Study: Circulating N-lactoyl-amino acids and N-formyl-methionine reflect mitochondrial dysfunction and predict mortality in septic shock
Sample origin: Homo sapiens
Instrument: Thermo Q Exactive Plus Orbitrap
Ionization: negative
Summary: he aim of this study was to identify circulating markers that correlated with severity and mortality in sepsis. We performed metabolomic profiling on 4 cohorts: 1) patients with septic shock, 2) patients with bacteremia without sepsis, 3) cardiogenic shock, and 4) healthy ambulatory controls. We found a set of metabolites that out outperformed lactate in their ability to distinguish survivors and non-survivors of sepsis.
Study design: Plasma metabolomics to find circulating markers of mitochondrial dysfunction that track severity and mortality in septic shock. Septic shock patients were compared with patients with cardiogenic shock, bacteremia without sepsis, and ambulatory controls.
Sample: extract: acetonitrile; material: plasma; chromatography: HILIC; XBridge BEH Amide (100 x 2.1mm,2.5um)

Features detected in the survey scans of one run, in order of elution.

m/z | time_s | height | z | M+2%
429.301 | 93 | 3.0e5 | - | -
90.734 | 93 | 2.2e5 | - | -
340.188 | 93 | 2.1e5 | - | -
165.019 | 93 | 1.5e5 | - | -
147.118 | 93 | 1.4e5 | - | -
609.474 | 93 | 1.0e5 | - | -
171.012 | 93 | 1.0e5 | - | -
90.958 | 93 | 1.0e5 | - | -
146.926 | 93 | 8.5e4 | - | -
203.020 | 93 | 8.1e4 | - | -
135.056 | 93 | 6.9e4 | - | -
714.508 | 94 | 1.2e6 | 1 | -
742.540 | 94 | 1.0e6 | 1 | 17
801.576 | 94 | 5.2e5 | 1 | -
716.524 | 94 | 4.0e5 | - | -
227.997 | 94 | 3.9e5 | - | -
241.156 | 94 | 3.6e5 | - | -
309.101 | 94 | 3.1e5 | - | -
263.041 | 94 | 2.5e5 | - | -
280.612 | 94 | 2.5e5 | - | -
195.033 | 94 | 1.8e5 | - | -
99.009 | 94 | 1.7e5 | - | -
827.594 | 94 | 1.6e5 | 1 | -
167.108 | 95 | 1.2e6 | - | -
313.239 | 95 | 8.6e5 | 1 | -
167.035 | 95 | 8.4e5 | - | -
246.577 | 95 | 7.9e5 | - | -
445.190 | 95 | 7.2e5 | 1 | -
215.165 | 95 | 6.9e5 | - | -
315.254 | 95 | 5.9e5 | - | -
194.046 | 95 | 5.7e5 | - | -
84.009 | 95 | 4.7e5 | - | -
232.119 | 95 | 4.6e5 | - | -
225.125 | 95 | 3.4e5 | - | -
416.148 | 95 | 3.1e5 | - | -
103.004 | 95 | 2.8e5 | - | -
790.563 | 95 | 2.7e5 | 1 | -
354.111 | 95 | 2.5e5 | - | -
412.153 | 95 | 2.2e5 | - | -
442.191 | 95 | 2.1e5 | - | -
